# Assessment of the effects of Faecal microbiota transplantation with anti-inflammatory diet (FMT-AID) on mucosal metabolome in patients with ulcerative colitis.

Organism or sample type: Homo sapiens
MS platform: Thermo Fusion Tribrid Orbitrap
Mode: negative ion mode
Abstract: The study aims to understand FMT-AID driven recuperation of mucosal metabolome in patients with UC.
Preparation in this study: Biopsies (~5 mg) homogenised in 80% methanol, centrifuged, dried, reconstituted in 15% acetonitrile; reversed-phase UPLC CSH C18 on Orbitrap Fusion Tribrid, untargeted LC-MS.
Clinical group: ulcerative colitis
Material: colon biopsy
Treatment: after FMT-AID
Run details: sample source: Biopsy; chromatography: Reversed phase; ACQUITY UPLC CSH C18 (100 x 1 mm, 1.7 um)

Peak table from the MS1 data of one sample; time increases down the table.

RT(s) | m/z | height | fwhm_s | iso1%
697 | 749.5829 | 1.4e4 | 43 | -
698 | 550.3516 | 1.5e5 | 11 | 28
698 | 582.5105 | 1.1e5 | 25 | 44
698 | 327.1802 | 7.9e4 | 52 | -
698 | 776.5445 | 4.5e4 | 28 | 50
698 | 508.3411 | 4.3e4 | 21 | 29
698 | 341.1959 | 4.3e4 | 52 | -
698 | 506.2867 | 3.8e4 | 11 | -
698 | 173.9261 | 2.3e4 | 12 | -
698 | 129.9362 | 2.0e4 | 9 | -
698 | 453.2316 | 1.3e4 | 32 | -
698 | 741.5277 | 1.1e4 | 32 | -
698 | 269.1314 | 1.0e4 | 71 | -
698 | 800.5451 | 1.0e4 | 18 | -
700 | 313.1646 | 7.2e4 | 53 | -
700 | 370.2964 | 3.6e4 | 7 | -
700 | 668.4568 | 3.1e4 | 18 | 48
700 | 584.5272 | 2.8e4 | 21 | 40
700 | 899.5912 | 2.6e4 | 7 | -
700 | 636.3499 | 2.5e4 | 9 | -
700 | 599.5006 | 2.1e4 | 21 | -
700 | 429.2863 | 1.9e4 | 9 | -
700 | 523.2872 | 1.6e4 | 34 | -
700 | 642.3782 | 1.2e4 | 11 | -
700 | 325.1958 | 1.2e4 | 23 | -
700 | 558.3332 | 1.2e4 | 11 | -
700 | 311.1795 | 1.1e4 | 43 | -
700 | 276.1721 | 1.1e4 | 39 | -
700 | 531.2731 | 1.0e4 | 12 | -
702 | 562.2243 | 5.9e4 | 11 | 29
702 | 592.2572 | 5.0e4 | 20 | 28
702 | 265.1570 | 3.2e4 | 34 | -
702 | 830.5929 | 2.5e4 | 37 | -
702 | 115.5744 | 1.8e4 | 11 | -
702 | 312.9729 | 1.3e4 | 68 | -
702 | 746.5140 | 1.2e4 | 18 | -
704 | 209.0948 | 1.4e5 | 52 | 8
704 | 297.2436 | 6.7e4 | 16 | 18
704 | 462.2797 | 5.4e4 | 12 | -
704 | 494.3253 | 5.2e4 | 12 | 29
704 | 572.4816 | 3.9e4 | 25 | 37
704 | 408.2160 | 3.6e4 | 60 | -
704 | 538.3515 | 2.4e4 | 16 | -
704 | 642.3629 | 2.1e4 | 20 | -
704 | 462.2746 | 1.9e4 | 12 | -
704 | 462.3296 | 1.5e4 | 9 | -
704 | 354.3017 | 1.0e4 | 11 | -
704 | 135.0301 | 1.0e4 | 12 | -
705 | 492.3096 | 1.3e5 | 14 | 27
705 | 353.1427 | 8.9e4 | 12 | 12
705 | 275.1688 | 6.8e4 | 52 | -
705 | 462.3186 | 4.7e4 | 11 | 34
705 | 253.2174 | 4.6e4 | 16 | -
705 | 462.4086 | 3.2e4 | 14 | -
705 | 353.2006 | 2.1e4 | 34 | -
705 | 421.2271 | 1.8e4 | 46 | -
705 | 182.0458 | 1.5e4 | 39 | -
705 | 240.0878 | 1.4e4 | 44 | -
705 | 109.0293 | 1.3e4 | 53 | -
705 | 723.5169 | 1.3e4 | 18 | -
705 | 283.1375 | 1.2e4 | 46 | -
707 | 429.1952 | 1.3e5 | 14 | 20
707 | 353.3063 | 1.2e5 | 14 | 23
707 | 293.1795 | 7.6e4 | 52 | 16
707 | 207.0122 | 6.0e4 | 41 | -
707 | 402.3016 | 5.0e4 | 14 | -
707 | 341.1794 | 4.4e4 | 37 | -
707 | 187.0070 | 2.0e4 | 27 | -
707 | 355.1951 | 1.7e4 | 53 | -
707 | 291.1640 | 1.5e4 | 39 | -
707 | 174.9606 | 9.9e3 | 16 | -
709 | 412.1924 | 4.3e4 | 11 | -
709 | 548.2975 | 4.2e4 | 18 | 22
709 | 442.1906 | 2.4e4 | 34 | -
709 | 401.1481 | 2.2e4 | 20 | -
709 | 392.2082 | 1.9e4 | 50 | -
709 | 415.2622 | 1.9e4 | 12 | -
709 | 249.1532 | 1.7e4 | 50 | -
709 | 103.0035 | 1.2e4 | 60 | -
709 | 325.1481 | 1.2e4 | 39 | -
709 | 621.3063 | 1.2e4 | 21 | -
709 | 337.2058 | 1.1e4 | 43 | -
709 | 325.1730 | 1.0e4 | 41 | -
709 | 304.2364 | 1.0e4 | 76 | -
711 | 173.5382 | 6.0e4 | 9 | -
711 | 597.3050 | 4.9e4 | 34 | 34
711 | 309.1747 | 4.3e4 | 52 | -
711 | 620.3548 | 3.6e4 | 18 | -
711 | 542.3387 | 3.0e4 | 16 | -
711 | 100.9259 | 2.0e4 | 57 | -
711 | 339.1638 | 2.0e4 | 37 | -
711 | 598.2744 | 1.9e4 | 23 | -
711 | 393.2406 | 1.5e4 | 12 | -
711 | 580.4949 | 1.3e4 | 21 | -
711 | 246.9366 | 1.2e4 | 82 | -
711 | 341.1428 | 1.2e4 | 9 | -
711 | 610.2682 | 1.2e4 | 12 | -
711 | 291.1274 | 1.1e4 | 21 | -
711 | 289.1481 | 1.1e4 | 43 | -
713 | 304.9142 | 1.6e5 | 43 | -
713 | 599.3206 | 1.3e5 | 30 | 29
713 | 571.2891 | 7.4e4 | 36 | 35
713 | 619.2892 | 6.6e4 | 34 | -
713 | 514.2853 | 6.2e4 | 25 | 37
713 | 391.2622 | 5.5e4 | 12 | 24
713 | 518.2866 | 4.9e4 | 14 | 30
713 | 578.3102 | 3.3e4 | 18 | 36
713 | 385.1692 | 2.5e4 | 30 | -
713 | 401.2908 | 2.2e4 | 11 | -
713 | 595.2892 | 2.1e4 | 36 | -
713 | 580.2570 | 2.0e4 | 11 | -
713 | 160.9767 | 2.0e4 | 55 | -
713 | 328.1622 | 1.9e4 | 36 | -
713 | 324.8825 | 1.8e4 | 32 | -
713 | 508.3066 | 1.7e4 | 27 | -
713 | 574.4230 | 1.7e4 | 12 | -
713 | 174.9605 | 1.5e4 | 12 | -
713 | 660.2447 | 1.5e4 | 20 | -
713 | 510.2537 | 1.3e4 | 43 | -
713 | 68.9955 | 1.3e4 | 116 | -
713 | 471.2422 | 1.2e4 | 39 | -
713 | 550.3154 | 1.1e4 | 12 | -
714 | 146.9232 | 9.7e4 | 30 | -
714 | 379.1562 | 4.4e4 | 20 | -
714 | 148.9187 | 3.9e4 | 37 | -
714 | 393.1718 | 3.9e4 | 21 | -
714 | 302.6336 | 2.8e4 | 25 | -
714 | 419.2399 | 2.7e4 | 16 | -
714 | 564.3310 | 2.4e4 | 11 | -
714 | 130.9607 | 1.8e4 | 34 | -
714 | 115.9344 | 1.7e4 | 28 | -
714 | 100.9447 | 1.7e4 | 48 | -
714 | 481.2999 | 1.6e4 | 21 | -
714 | 134.9217 | 1.6e4 | 48 | -
714 | 538.3153 | 1.4e4 | 11 | -
714 | 104.9288 | 1.2e4 | 43 | -
714 | 174.9818 | 1.1e4 | 25 | -
714 | 433.2365 | 1.0e4 | 44 | -
714 | 377.0702 | 9.8e3 | 14 | -
716 | 113.9261 | 1.3e5 | 44 | -
716 | 98.9390 | 1.1e5 | 48 | -
716 | 194.9243 | 6.9e4 | 37 | -
716 | 322.8869 | 4.3e4 | 36 | -
716 | 532.3025 | 2.7e4 | 12 | -
716 | 100.9222 | 1.5e4 | 64 | -
716 | 130.9272 | 1.5e4 | 55 | -
716 | 115.9065 | 1.5e4 | 37 | -
716 | 112.9714 | 1.3e4 | 25 | -
716 | 117.9362 | 1.1e4 | 37 | -
716 | 196.9219 | 1.1e4 | 28 | -
716 | 288.9366 | 1.1e4 | 41 | -
718 | 99.9256 | 1.5e5 | 57 | -
718 | 154.9327 | 6.8e4 | 14 | -
718 | 266.9103 | 5.0e4 | 14 | -
718 | 194.9058 | 3.8e4 | 11 | -
718 | 102.9333 | 3.3e4 | 36 | -
718 | 618.3780 | 3.2e4 | 14 | -
718 | 407.1877 | 2.0e4 | 27 | -
718 | 172.9579 | 1.9e4 | 12 | -
718 | 365.1405 | 1.9e4 | 27 | -
718 | 213.9638 | 1.8e4 | 32 | -
718 | 218.9635 | 1.5e4 | 9 | -
718 | 512.2693 | 1.4e4 | 32 | -
718 | 115.9068 | 1.4e4 | 36 | -
718 | 114.9385 | 1.2e4 | 9 | -
718 | 181.0506 | 1.1e4 | 36 | -
720 | 128.9496 | 1.3e5 | 43 | -
720 | 198.9227 | 9.1e4 | 12 | -
720 | 117.9189 | 7.1e4 | 48 | -
720 | 200.9196 | 5.1e4 | 14 | -
720 | 156.9296 | 4.4e4 | 12 | -
720 | 188.8938 | 4.1e4 | 12 | -
720 | 190.8908 | 3.9e4 | 11 | -
720 | 202.9184 | 3.7e4 | 14 | -
720 | 158.9284 | 3.2e4 | 12 | -
720 | 110.9428 | 3.2e4 | 16 | -
720 | 328.8808 | 2.8e4 | 14 | -
720 | 144.9039 | 2.7e4 | 11 | -
720 | 268.9071 | 2.7e4 | 11 | -
720 | 146.9008 | 2.6e4 | 12 | -
720 | 182.8589 | 2.4e4 | 12 | -
720 | 334.8977 | 2.2e4 | 14 | -
720 | 174.8276 | 2.1e4 | 20 | -
720 | 262.9119 | 2.0e4 | 48 | -
720 | 594.3784 | 1.9e4 | 12 | -
720 | 112.9398 | 1.9e4 | 11 | -
720 | 256.8814 | 1.9e4 | 12 | -
720 | 184.8579 | 1.6e4 | 12 | -
720 | 258.8784 | 1.6e4 | 11 | -
720 | 192.8898 | 1.5e4 | 7 | -
720 | 330.8776 | 1.5e4 | 9 | -
720 | 402.8852 | 1.3e4 | 11 | -
720 | 336.8946 | 1.3e4 | 9 | -
720 | 396.8682 | 1.2e4 | 9 | -
720 | 208.9215 | 1.1e4 | 20 | -
721 | 180.8620 | 7.5e4 | 16 | -
721 | 102.9318 | 7.0e4 | 44 | -
721 | 172.8302 | 5.9e4 | 50 | -
721 | 133.9234 | 5.8e4 | 46 | -
721 | 178.8650 | 5.8e4 | 14 | -
